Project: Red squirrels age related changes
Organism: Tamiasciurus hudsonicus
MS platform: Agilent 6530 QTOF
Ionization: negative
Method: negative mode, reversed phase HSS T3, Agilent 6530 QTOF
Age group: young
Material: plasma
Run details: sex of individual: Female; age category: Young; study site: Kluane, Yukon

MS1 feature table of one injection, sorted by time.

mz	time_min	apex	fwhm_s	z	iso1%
281.037	1.00	5.6e3	4	-	-
202.042	1.00	5.6e3	4	-	-
91.030	1.00	4.5e3	2	-	-
323.007	1.00	2.3e3	3	-	-
292.081	1.00	2.3e3	10	-	-
148.042	1.00	2.1e3	3	-	-
218.066	1.00	2.0e3	3	-	-
133.014	1.00	1.9e3	3	-	-
217.030	1.01	4.0e3	10	-	-
159.030	1.01	1.6e3	6	-	-
172.026	1.01	1.5e3	6	-	-
131.036	1.01	1.4e3	5	-	-
247.029	1.01	3.8e3	3	-	-
171.004	1.01	2.8e3	4	-	-
335.050	1.01	2.4e3	4	-	-
259.040	1.01	1.8e3	2	-	-
278.055	1.01	1.5e3	7	-	-
148.980	1.02	5.1e3	7	-	-
264.989	1.02	2.8e3	5	-	-
303.039	1.02	1.7e3	4	-	-
286.970	1.02	1.5e3	5	-	-
359.048	1.02	1.4e3	4	-	-
226.060	1.02	1.3e3	4	-	-
133.050	1.03	4.3e3	16	1	9
62.992	1.03	2.8e3	5	-	-
320.990	1.03	2.0e3	5	-	-
224.981	1.03	1.9e3	4	-	-
185.012	1.03	1.7e3	6	-	-
297.851	1.03	1.6e3	4	-	-
295.854	1.04	1.6e3	3	-	-
254.972	1.04	1.4e3	4	-	-
260.999	1.04	9.7e2	4	-	-
210.973	1.04	9.7e2	4	-	-
260.993	1.05	1.1e3	6	-	-
215.886	1.06	4.6e3	12	-	-
160.061	1.06	1.7e3	9	-	-
154.917	1.06	1.2e3	4	-	-
213.889	1.06	6.0e3	12	-	-
218.985	1.06	1.1e3	5	-	-
255.822	1.07	4.1e3	18	-	-
257.819	1.08	4.4e3	17	-	-
71.014	1.08	2.0e3	3	-	-
248.051	1.09	2.1e3	3	-	-
216.907	1.09	1.2e3	12	-	-
227.016	1.09	1.1e3	3	-	-
171.009	1.10	3.2e3	4	-	-
173.005	1.10	1.9e3	4	-	-
174.956	1.11	1.7e3	6	-	-
96.961	1.11	4.3e3	29	-	-
201.801	1.12	1.3e3	14	-	-
137.034	1.13	1.6e3	7	-	-
113.021	1.14	4.5e3	9	1	7
101.024	1.15	1.7e3	16	-	-
118.942	1.15	1.2e3	6	-	-
199.804	1.16	4.8e3	14	-	-
169.046	1.16	1.8e3	6	-	-
207.838	1.16	1.0e3	8	-	-
205.839	1.16	1.0e3	15	-	-
261.867	1.17	1.1e3	6	-	-
207.835	1.17	1.0e3	10	-	-
207.050	1.19	1.3e3	27	-	-
187.991	1.20	1.1e3	8	-	-
196.022	1.21	2.9e3	7	-	-
247.984	1.21	2.3e3	8	-	-
167.003	1.21	2.2e3	7	-	-
240.047	1.21	1.9e3	7	-	-
137.037	1.21	1.9e3	7	-	-
259.816	1.21	1.6e3	17	-	-
288.878	1.21	3.5e3	8	-	-
185.994	1.21	2.6e3	8	-	-
268.050	1.21	1.8e3	3	-	-
290.874	1.22	3.7e3	6	-	-
277.859	1.22	3.1e3	8	-	-
279.857	1.22	2.5e3	9	-	-
372.105	1.22	1.7e3	6	-	-
292.874	1.22	1.5e3	4	-	-
164.012	1.22	1.3e3	6	-	-
308.097	1.22	1.3e3	7	-	-
238.027	1.23	1.4e3	11	-	-
281.855	1.23	9.8e2	8	-	-
193.018	1.26	1.3e3	7	-	-
173.008	1.27	2.0e3	8	-	-
261.865	1.27	1.1e3	8	-	-
187.004	1.28	1.5e3	3	-	-
155.012	1.28	1.5e3	6	-	-
180.971	1.28	1.0e3	17	-	-
125.020	1.29	2.1e3	13	-	-
57.035	1.30	9.9e2	5	-	-
147.028	1.31	1.6e3	7	-	-
139.000	1.31	1.4e3	5	-	-
171.039	1.31	1.4e3	9	-	-
111.018	1.31	1.1e3	8	-	-
61.989	1.31	9.9e2	6	-	-
202.050	1.31	1.4e3	3	-	-
188.056	1.33	1.9e3	5	-	-
240.022	1.33	1.4e3	5	-	-
276.053	1.33	1.2e3	5	-	-
176.977	1.33	1.2e3	9	-	-
218.040	1.33	1.1e3	5	-	-
73.030	1.34	4.8e3	6	-	-
383.122	1.34	4.8e3	4	1	27
238.025	1.34	4.4e3	7	-	-
174.973	1.34	4.1e3	11	-	-
236.968	1.34	3.2e3	12	-	-
185.007	1.34	3.1e3	12	-	-
216.042	1.34	2.8e3	6	-	-
300.015	1.34	2.4e3	7	1	22
292.080	1.34	2.2e3	5	-	-
229.032	1.34	1.8e3	13	-	-
176.974	1.34	1.4e3	5	-	-
99.009	1.34	1.2e3	6	-	-
360.128	1.34	1.2e3	7	-	-
305.937	1.34	9.6e2	5	-	-
320.075	1.35	2.5e3	5	-	-
257.029	1.35	2.4e3	5	-	-
342.054	1.35	1.4e3	5	-	-
159.030	1.35	1.3e3	8	-	-
285.062	1.35	1.2e3	5	-	-
424.135	1.36	5.2e3	6	1	29
306.056	1.36	3.0e3	4	-	-
136.992	1.36	1.6e3	6	-	-
257.819	1.38	3.4e3	10	-	-
191.020	1.38	1.1e3	11	-	-
255.822	1.39	3.9e3	10	-	-
164.946	1.39	3.0e3	23	-	-
341.030	1.39	3.0e3	6	-	-
213.889	1.39	1.9e3	4	-	-
311.049	1.39	1.8e3	4	-	-
140.986	1.39	1.6e3	27	-	-
403.903	1.39	1.1e3	4	-	-
405.901	1.39	1.1e3	2	-	-
197.807	1.40	3.9e3	14	-	-
333.093	1.40	3.7e3	5	1	19
195.811	1.40	3.7e3	13	-	-
113.021	1.40	3.2e3	11	-	-
199.804	1.40	2.0e3	12	-	-
178.978	1.40	1.1e3	4	-	-
174.959	1.41	2.3e3	4	-	-
175.025	1.41	1.4e3	14	-	-
259.816	1.41	1.3e3	11	-	-
145.056	1.42	1.3e3	17	-	-
188.048	1.42	1.0e3	6	-	-
347.108	1.43	1.5e3	3	-	-
147.029	1.45	2.4e3	8	-	-
172.030	1.45	1.2e3	6	-	-
255.956	1.45	1.0e3	4	-	-
130.051	1.46	4.7e3	10	-	-
227.075	1.46	1.2e3	6	-	-
229.902	1.46	1.2e3	6	-	-
222.988	1.46	4.3e3	10	-	-
227.905	1.47	1.6e3	6	-	-
199.028	1.47	1.1e3	6	-	-
365.041	1.47	1.0e3	16	-	-
141.010	1.48	9.8e2	5	-	-
154.918	1.51	1.4e3	43	-	-
104.043	1.51	1.2e3	9	-	-
283.103	1.52	2.9e3	10	-	-
256.115	1.53	4.5e3	8	-	-
164.835	1.53	4.4e3	47	-	-
73.030	1.53	3.2e3	5	-	-
389.187	1.53	1.8e3	6	1	22
283.157	1.53	1.4e3	3	-	-
297.058	1.53	1.2e3	9	-	-
257.956	1.54	2.5e3	10	-	-
231.046	1.54	2.5e3	9	-	-
162.996	1.54	2.4e3	11	-	-
292.926	1.54	2.0e3	11	-	-
318.085	1.54	1.3e3	5	-	-
199.025	1.54	1.2e3	15	-	-
139.016	1.55	1.6e3	10	-	-
115.039	1.55	1.5e3	5	-	-
143.034	1.56	1.1e3	10	-	-
290.931	1.56	1.9e3	9	-	-
239.019	1.56	1.6e3	6	-	-
174.077	1.56	1.5e3	9	-	-
318.080	1.57	1.1e3	6	-	-
165.037	1.58	1.4e3	15	-	-
359.101	1.58	1.1e3	4	-	-
266.061	1.60	1.4e3	8	-	-
183.033	1.60	1.0e3	6	-	-
260.045	1.61	1.9e3	6	-	-
255.960	1.61	4.5e3	10	-	-
283.162	1.61	2.3e3	5	-	-
250.034	1.61	1.4e3	4	-	-
276.018	1.61	1.3e3	11	-	-
351.076	1.61	1.3e3	9	-	-
547.328	1.61	1.1e3	4	-	-
377.148	1.61	1.0e3	4	-	-
189.043	1.61	9.7e2	5	-	-
263.044	1.62	5.9e3	11	1	20
217.031	1.62	4.2e3	12	-	-
188.046	1.62	3.1e3	7	-	-
305.048	1.62	2.3e3	11	-	-
462.241	1.62	1.6e3	3	-	-
226.073	1.62	1.6e3	7	-	-
361.106	1.62	1.5e3	7	-	-
265.988	1.62	1.5e3	9	-	-
199.075	1.62	1.2e3	6	-	-
183.037	1.62	1.1e3	12	-	-
133.050	1.63	1.6e3	6	-	-
310.149	1.63	1.2e3	9	-	-
304.068	1.63	1.0e3	5	-	-
207.086	1.64	4.3e3	4	-	-
208.972	1.68	1.0e3	19	-	-
157.012	1.70	2.4e3	43	-	-
273.072	1.72	2.5e3	7	-	-
197.049	1.72	2.3e3	4	-	-
227.066	1.72	1.1e3	5	-	-
187.026	1.73	1.1e3	14	-	-
215.884	1.73	9.8e2	5	-	-
128.054	1.74	2.0e3	10	-	-
207.929	1.76	9.7e2	3	-	-
222.988	1.78	1.6e3	9	-	-
229.902	1.78	1.5e3	6	-	-
222.990	1.80	1.5e3	5	-	-
160.998	1.81	3.1e3	8	-	-
229.068	1.81	1.5e3	6	-	-
207.085	1.81	3.6e3	8	-	-
227.905	1.81	2.5e3	9	-	-
371.121	1.81	1.3e3	8	-	-
233.001	1.81	9.8e2	7	-	-
171.027	1.82	5.6e3	7	1	8
219.077	1.82	2.1e3	10	-	-
162.997	1.82	1.5e3	9	-	-
393.102	1.82	1.3e3	6	-	-
228.912	1.82	1.1e3	7	-	-
229.904	1.84	1.2e3	2	-	-
292.140	1.85	9.7e2	13	-	-
282.085	1.86	3.9e3	5	-	-
557.134	1.86	1.2e3	4	-	-
325.032	1.87	3.4e3	5	1	20
535.154	1.87	2.6e3	4	1	27
365.041	1.87	2.0e3	6	1	25
387.023	1.87	1.9e3	4	-	-
403.048	1.87	1.2e3	6	-	-
197.054	1.88	1.4e3	5	-	-
259.816	1.88	1.3e3	48	-	-
257.819	1.90	3.9e3	49	-	-
285.915	1.90	1.0e3	9	-	-
255.822	1.91	3.9e3	49	-	-
129.019	1.91	2.2e3	11	-	-
228.034	1.91	1.2e3	8	-	-
178.978	1.96	1.7e3	24	-	-
102.956	1.98	1.1e3	18	-	-
180.972	1.99	1.2e3	34	-	-
197.807	2.03	1.3e3	22	-	-
131.034	2.11	4.0e3	9	-	-
203.055	2.11	2.0e3	7	-	-
213.038	2.13	1.5e3	10	-	-
87.009	2.14	2.1e3	7	-	-
127.039	2.15	1.2e3	7	-	-
203.008	2.15	1.1e3	12	-	-
85.030	2.17	1.2e3	4	-	-
129.019	2.17	9.8e2	11	-	-
207.070	2.18	2.1e3	3	-	-
147.065	2.19	1.4e3	11	-	-
142.051	2.21	5.9e3	6	-	-
207.836	2.21	1.9e3	39	-	-
178.979	2.22	1.8e3	9	-	-
190.051	2.22	1.1e3	7	-	-
207.074	2.24	3.0e3	8	-	-
217.069	2.25	1.0e3	4	-	-
117.055	2.29	3.8e3	8	1	11
205.839	2.29	2.5e3	37	-	-
146.939	2.31	1.0e3	18	-	-
167.047	2.33	2.1e3	12	-	-
183.027	2.36	3.4e3	11	-	-
172.998	2.37	1.8e3	11	-	-
240.910	2.37	9.8e2	4	-	-
248.958	2.40	1.0e3	4	-	-
225.061	2.42	1.3e3	17	-	-
164.939	2.45	1.5e3	23	-	-
146.980	2.46	1.0e3	8	-	-
207.050	2.48	1.3e3	38	-	-
197.023	2.48	1.2e3	6	-	-
310.002	2.50	1.3e3	9	-	-
215.033	2.51	4.9e3	5	-	-
293.055	2.52	5.2e3	4	-	-
289.944	2.52	3.8e3	4	1	15
295.050	2.52	2.0e3	4	-	-
188.092	2.52	1.5e3	4	-	-
419.046	2.52	1.3e3	5	-	-
147.052	2.52	1.1e3	3	-	-
290.011	2.52	1.0e3	4	-	-
564.195	2.52	1.4e3	6	1	33
257.076	2.52	1.3e3	5	-	-
419.118	2.52	1.2e3	8	-	-
303.081	2.52	1.0e3	3	-	-
445.119	2.53	1.5e3	5	-	-
344.134	2.53	1.3e3	7	-	-
224.028	2.54	1.9e3	8	-	-
284.013	2.54	1.3e3	9	-	-
166.077	2.54	1.2e3	8	-	-
294.032	2.56	2.2e3	8	-	-
200.048	2.56	1.4e3	8	-	-
260.059	2.57	2.5e3	8	-	-
300.046	2.57	2.2e3	8	-	-
147.046	2.57	1.7e3	4	-	-
413.104	2.57	1.2e3	6	-	-
222.030	2.57	5.2e3	8	-	-
351.132	2.57	4.7e3	6	1	25
109.030	2.57	2.0e3	6	-	-
290.016	2.57	1.2e3	9	-	-
376.044	2.58	9.8e2	6	-	-
185.043	2.59	1.1e3	5	-	-
256.970	2.59	1.1e3	6	-	-
120.996	2.64	1.2e3	9	-	-
216.981	2.65	3.6e3	19	-	-
131.035	2.66	4.6e3	8	-	-
232.974	2.66	1.2e3	7	-	-
255.822	2.67	2.7e3	59	-	-
179.050	2.70	2.2e3	5	-	-
256.968	2.72	1.0e3	10	-	-
257.819	2.73	2.6e3	58	-	-
146.937	2.76	1.1e3	14	-	-
205.839	2.77	1.8e3	13	-	-
164.937	2.78	1.5e3	6	-	-
179.043	2.79	2.6e3	7	-	-
205.839	2.80	1.8e3	49	-	-
207.930	2.82	1.2e3	15	-	-
241.082	2.82	1.0e3	10	-	-
146.940	2.82	9.9e2	28	-	-
277.058	2.83	2.6e3	6	-	-
190.928	2.83	1.8e3	62	-	-
279.055	2.83	1.2e3	4	-	-
287.088	2.84	3.2e3	10	1	13
277.060	2.84	2.9e3	5	-	-
225.064	2.87	1.0e3	13	-	-
207.931	2.88	1.2e3	21	-	-
136.991	2.89	4.6e3	9	-	-
153.019	2.89	1.3e3	7	-	-
102.956	2.90	1.4e3	58	-	-
225.060	2.91	1.2e3	19	-	-
207.836	2.96	1.9e3	59	-	-
145.051	2.97	1.2e3	14	-	-
161.081	3.00	4.7e3	7	-	-
242.943	3.01	1.1e3	30	-	-
164.933	3.02	1.5e3	19	-	-
185.042	3.07	2.6e3	7	-	-
175.013	3.07	1.7e3	4	-	-
87.045	3.10	1.3e3	6	-	-
194.046	3.10	1.3e3	4	-	-
343.068	3.12	9.8e2	4	-	-
217.020	3.22	1.0e3	7	-	-
246.992	3.23	2.6e3	5	-	-
180.016	3.25	1.6e3	14	-	-
203.056	3.27	1.1e3	13	-	-
207.930	3.27	1.1e3	26	-	-
180.973	3.29	1.7e3	63	-	-
246.992	3.32	2.9e3	13	-	-
164.934	3.32	1.2e3	14	-	-
217.019	3.33	1.3e3	4	-	-
313.086	3.33	1.2e3	4	-	-
207.050	3.34	1.4e3	46	-	-
276.062	3.35	2.1e3	8	-	-
164.931	3.36	1.4e3	9	-	-
286.089	3.37	4.0e3	8	1	11
286.091	3.37	3.9e3	8	1	12
254.079	3.37	3.1e3	8	1	17
313.057	3.42	1.1e3	6	-	-
176.038	3.45	1.6e3	8	-	-
242.943	3.45	1.1e3	29	-	-
164.930	3.47	1.5e3	11	-	-
146.937	3.47	9.7e2	5	-	-
194.046	3.50	1.5e3	8	-	-
174.956	3.51	5.6e3	63	-	-
242.942	3.56	1.3e3	6	-	-
343.068	3.59	3.9e3	5	1	20
71.050	3.59	1.0e3	5	-	-
185.042	3.60	2.9e3	5	1	13
175.014	3.60	2.6e3	3	-	-
461.093	3.61	2.2e3	5	-	-
213.038	3.62	1.9e3	3	-	-
217.025	3.62	1.4e3	6	-	-
253.119	3.63	1.9e3	4	-	-
237.043	3.63	1.4e3	5	-	-
371.123	3.65	3.2e3	6	1	31
393.103	3.65	1.5e3	7	1	28
83.051	3.65	1.3e3	6	-	-
349.013	3.65	1.2e3	9	-	-
167.032	3.66	2.2e3	8	-	-
487.112	3.66	1.8e3	7	1	35
323.024	3.66	1.0e3	4	-	-
189.076	3.67	2.2e3	6	-	-
489.108	3.67	2.1e3	7	-	-
333.040	3.67	2.1e3	9	-	-
213.035	3.67	1.9e3	5	-	-
181.026	3.67	1.4e3	6	-	-
497.071	3.67	1.0e3	5	-	-
313.064	3.67	1.8e3	5	-	-
116.052	3.67	1.4e3	7	-	-
373.119	3.67	1.3e3	3	-	-
330.952	3.67	1.3e3	8	-	-
204.212	3.67	9.8e2	6	-	-
411.164	3.68	5.6e3	5	1	21
433.145	3.68	2.7e3	5	-	-
243.050	3.68	2.6e3	6	-	-
870.260	3.68	2.1e3	6	1	54
839.310	3.68	1.7e3	5	1	47
274.052	3.68	1.5e3	6	-	-
